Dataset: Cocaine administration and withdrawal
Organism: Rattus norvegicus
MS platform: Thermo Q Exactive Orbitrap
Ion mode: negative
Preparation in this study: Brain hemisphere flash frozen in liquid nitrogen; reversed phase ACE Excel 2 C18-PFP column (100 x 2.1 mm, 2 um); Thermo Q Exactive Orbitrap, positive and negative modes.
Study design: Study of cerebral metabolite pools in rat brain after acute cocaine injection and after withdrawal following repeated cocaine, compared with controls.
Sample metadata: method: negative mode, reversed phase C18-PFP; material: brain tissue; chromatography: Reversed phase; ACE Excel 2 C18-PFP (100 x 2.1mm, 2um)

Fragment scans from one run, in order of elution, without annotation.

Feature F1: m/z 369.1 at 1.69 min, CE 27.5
peak_list:
  169.1: 14
  181.0: 17
  199.0: 62
  202.0: 60
  211.1: 10
  243.1: 69
  249.1: 20
  261.0: 44
  271.2: 21
  279.1: 25
  289.2: 5
  296.1: 11
  309.0: 6
  352.0: 100

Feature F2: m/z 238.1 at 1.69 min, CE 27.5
peak_list:
  194.1: 100

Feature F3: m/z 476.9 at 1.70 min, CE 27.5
peak_list:
  194.1: 20
  238.0: 100

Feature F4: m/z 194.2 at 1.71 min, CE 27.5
peak_list:
  123.0: 100
  124.0: 10
  129.0: 2
  135.0: 25
  135.9: 2
  136.9: 2
  149.0: 2
  151.1: 2
  177.1: 3
  194.1: 56

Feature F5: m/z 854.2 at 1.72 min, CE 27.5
peak_list:
  272.1: 9
  372.2: 20
  501.1: 55
  502.2: 3
  581.1: 15
  725.2: 100
  726.1: 7
  836.1: 15

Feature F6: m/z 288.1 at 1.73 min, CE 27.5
peak_list:
  208.0: 100
  209.0: 11
  269.2: 3

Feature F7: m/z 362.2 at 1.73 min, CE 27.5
peak_list:
  127.0: 3
  180.0: 13
  190.1: 14
  216.1: 3
  234.0: 100
  235.1: 15
  238.0: 7
  256.2: 4
  273.2: 6
  318.2: 2
  343.1: 4
  344.2: 3

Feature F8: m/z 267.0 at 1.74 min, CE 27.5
peak_list:
  194.1: 6
  205.9: 66
  207.1: 2
  222.1: 2
  223.1: 16
  250.0: 100
  251.0: 3

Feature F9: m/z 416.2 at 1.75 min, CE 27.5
peak_list:
  125.0: 100
  126.0: 4
  158.0: 5
  176.0: 5
  218.0: 6
  223.0: 4
  230.1: 25
  231.1: 4
  290.1: 26
  372.2: 5
  373.2: 31
  374.1: 25
  398.2: 4
  399.2: 6

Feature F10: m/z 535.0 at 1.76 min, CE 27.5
peak_list:
  206.1: 4
  249.9: 3
  267.0: 100

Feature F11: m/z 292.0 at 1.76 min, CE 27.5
peak_list:
  100.9: 6
  130.1: 14
  160.9: 7
  172.1: 4
  202.1: 100
  214.1: 3
  232.0: 9
  244.1: 42
  274.0: 9

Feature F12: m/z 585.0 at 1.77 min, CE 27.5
peak_list:
  202.0: 17
  244.1: 6
  292.1: 100

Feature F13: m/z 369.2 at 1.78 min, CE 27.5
peak_list:
  169.1: 7
  181.1: 12
  199.1: 42
  202.0: 32
  211.0: 5
  241.1: 3
  243.0: 28
  249.0: 12
  261.0: 24
  271.2: 11
  279.1: 8
  296.1: 5
  309.1: 3
  352.1: 100

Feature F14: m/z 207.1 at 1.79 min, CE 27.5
peak_list:
  108.9: 3
  190.0: 100

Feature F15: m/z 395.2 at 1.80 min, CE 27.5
peak_list:
  135.0: 6
  233.1: 2
  315.1: 100
  316.2: 13

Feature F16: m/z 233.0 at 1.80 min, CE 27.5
peak_list:
  80.9: 2
  153.1: 100

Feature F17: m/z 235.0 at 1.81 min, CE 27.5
peak_list:
  80.9: 4
  97.0: 3
  98.9: 2
  153.0: 60
  154.0: 100
  155.0: 8

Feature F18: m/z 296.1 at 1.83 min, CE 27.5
peak_list:
  133.0: 6
  149.9: 100
  151.0: 6
  164.1: 9
  191.0: 3
  206.0: 12
  264.0: 7
  278.1: 5

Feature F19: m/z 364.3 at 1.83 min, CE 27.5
peak_list:
  217.2: 3
  277.1: 100
  278.1: 13
  319.1: 3

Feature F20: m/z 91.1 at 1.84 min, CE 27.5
peak_list:
  58.9: 5
  71.0: 6
  88.9: 3
  90.9: 100

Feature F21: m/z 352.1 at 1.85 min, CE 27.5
peak_list:
  308.1: 100
  334.1: 3

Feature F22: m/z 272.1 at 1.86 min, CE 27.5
peak_list:
  192.0: 100
  193.0: 9

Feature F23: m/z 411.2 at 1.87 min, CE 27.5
peak_list:
  127.9: 100
  129.2: 2
  134.1: 64
  281.3: 4
  282.1: 19
  366.4: 2
  367.2: 2
  393.2: 2

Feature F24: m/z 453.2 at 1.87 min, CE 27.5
peak_list:
  187.2: 4
  213.1: 3
  221.1: 11
  231.1: 100
  232.1: 3
  337.1: 9
  343.3: 4
  435.3: 6

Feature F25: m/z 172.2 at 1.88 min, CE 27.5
peak_list:
  153.2: 3
  154.2: 100
  172.1: 14

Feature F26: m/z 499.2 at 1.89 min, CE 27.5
peak_list:
  179.1: 4
  210.0: 3
  226.1: 9
  254.1: 15
  272.1: 100
  370.1: 2
  481.2: 3

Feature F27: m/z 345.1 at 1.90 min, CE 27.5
peak_list:
  171.2: 13
  172.1: 100
  269.1: 3
  300.2: 2

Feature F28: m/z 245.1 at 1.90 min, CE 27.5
peak_list:
  73.9: 4
  129.0: 7
  170.1: 6
  173.0: 100
  227.1: 20

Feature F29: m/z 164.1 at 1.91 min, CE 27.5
peak_list:
  147.1: 100
  164.0: 41

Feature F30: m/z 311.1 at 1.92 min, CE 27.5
peak_list:
  183.0: 3
  225.1: 6
  249.1: 77
  267.0: 100
  268.1: 4
  293.1: 3

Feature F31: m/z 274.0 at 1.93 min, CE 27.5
peak_list:
  192.0: 6
  194.1: 100
  195.0: 3

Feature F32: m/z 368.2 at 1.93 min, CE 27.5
peak_list:
  164.0: 80
  241.0: 10
  252.1: 9
  258.4: 13
  259.1: 100
  287.2: 54
  288.2: 11
  295.3: 15
  306.2: 19
  323.2: 20
  324.3: 13
  349.2: 10
  350.1: 12
  351.2: 59

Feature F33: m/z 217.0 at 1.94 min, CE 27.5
peak_list:
  79.9: 7
  80.9: 15
  96.9: 3
  137.0: 100
  138.0: 8
  217.0: 10

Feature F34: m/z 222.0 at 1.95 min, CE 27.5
peak_list:
  178.2: 100

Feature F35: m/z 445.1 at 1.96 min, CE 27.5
peak_list:
  178.1: 46
  222.0: 100

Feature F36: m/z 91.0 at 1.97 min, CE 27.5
peak_list:
  59.0: 7
  70.9: 8
  88.9: 5
  91.0: 100

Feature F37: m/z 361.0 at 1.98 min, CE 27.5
peak_list:
  221.1: 23
  235.0: 20
  237.1: 100
  238.1: 16
  240.3: 12
  241.9: 21
  273.1: 24
  274.1: 20
  281.0: 23
  316.0: 21
  317.1: 49
  318.2: 16
  342.1: 35
  343.1: 15

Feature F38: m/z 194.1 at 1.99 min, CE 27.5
peak_list:
  121.0: 13
  138.9: 4
  149.0: 100
  149.9: 8
  166.0: 9
  179.0: 28
  179.9: 3
  194.1: 69

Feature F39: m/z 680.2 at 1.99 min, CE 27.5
peak_list:
  194.1: 9
  221.0: 17
  280.8: 4
  323.1: 5
  340.9: 3
  383.2: 27
  384.2: 4
  407.2: 23
  425.0: 6
  485.2: 100
  486.2: 13
  500.3: 4
  663.2: 3
  671.7: 5

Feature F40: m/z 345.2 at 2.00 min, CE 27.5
peak_list:
  263.1: 17
  265.1: 100
  266.1: 12

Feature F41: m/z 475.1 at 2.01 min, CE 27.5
peak_list:
  253.1: 100

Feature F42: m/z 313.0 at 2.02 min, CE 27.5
peak_list:
  233.0: 100
  234.1: 13
  268.1: 3

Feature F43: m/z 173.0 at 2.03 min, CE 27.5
peak_list:
  80.0: 2
  93.0: 4
  129.0: 2
  131.1: 2
  145.9: 54
  147.0: 4
  154.0: 6
  155.0: 2
  173.0: 100

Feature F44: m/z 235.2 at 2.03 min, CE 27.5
peak_list:
  74.0: 9
  160.0: 100
  161.1: 8
  191.0: 56
  192.1: 6

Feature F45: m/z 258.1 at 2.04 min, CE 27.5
peak_list:
  81.0: 6
  178.0: 100
  179.1: 9

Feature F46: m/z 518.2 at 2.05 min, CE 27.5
peak_list:
  194.1: 100

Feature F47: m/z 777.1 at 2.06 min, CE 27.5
peak_list:
  258.0: 100
  518.2: 4

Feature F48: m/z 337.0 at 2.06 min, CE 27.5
peak_list:
  247.2: 3
  249.0: 82
  250.0: 6
  291.0: 67
  292.0: 6
  293.1: 100
  294.1: 12
  319.0: 37
  320.1: 4

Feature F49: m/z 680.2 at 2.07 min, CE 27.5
peak_list:
  194.1: 15
  221.1: 19
  323.0: 4
  338.1: 12
  339.1: 2
  340.9: 2
  383.2: 15
  407.2: 38
  408.4: 4
  425.2: 2
  485.2: 100
  486.2: 16
  660.8: 3
  662.2: 3

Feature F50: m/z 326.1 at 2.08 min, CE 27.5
peak_list:
  161.0: 3
  164.0: 17
  206.1: 2
  236.0: 100
  266.1: 6
  278.0: 51
  308.0: 4

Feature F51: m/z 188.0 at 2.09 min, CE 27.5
peak_list:
  144.0: 100

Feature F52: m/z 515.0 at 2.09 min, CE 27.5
peak_list:
  144.1: 2
  164.1: 4
  187.9: 100
  236.1: 12
  278.2: 4
  326.1: 71

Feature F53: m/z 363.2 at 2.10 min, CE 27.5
peak_list:
  205.1: 3
  207.1: 2
  222.0: 10
  237.1: 100
  238.0: 14
  268.1: 5
  281.0: 5
  283.1: 13

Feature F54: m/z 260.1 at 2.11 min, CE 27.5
peak_list:
  131.0: 100
  215.2: 6

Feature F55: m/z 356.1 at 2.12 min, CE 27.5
peak_list:
  194.1: 100

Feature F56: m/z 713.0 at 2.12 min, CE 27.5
peak_list:
  356.1: 100

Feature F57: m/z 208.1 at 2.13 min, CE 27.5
peak_list:
  119.0: 4
  120.0: 19
  121.1: 8
  145.1: 4
  146.1: 7
  163.2: 4
  164.0: 100
  165.1: 2
  189.0: 3
  190.0: 6
  191.1: 2

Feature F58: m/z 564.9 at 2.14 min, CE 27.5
peak_list:
  194.1: 5
  356.0: 100

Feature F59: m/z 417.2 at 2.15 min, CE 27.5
peak_list:
  207.1: 4
  208.2: 100
  292.1: 2

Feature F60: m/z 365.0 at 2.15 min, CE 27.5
peak_list:
  203.1: 20
  245.1: 3
  275.0: 100
  287.1: 2
  305.0: 9
  317.1: 29
  347.2: 5
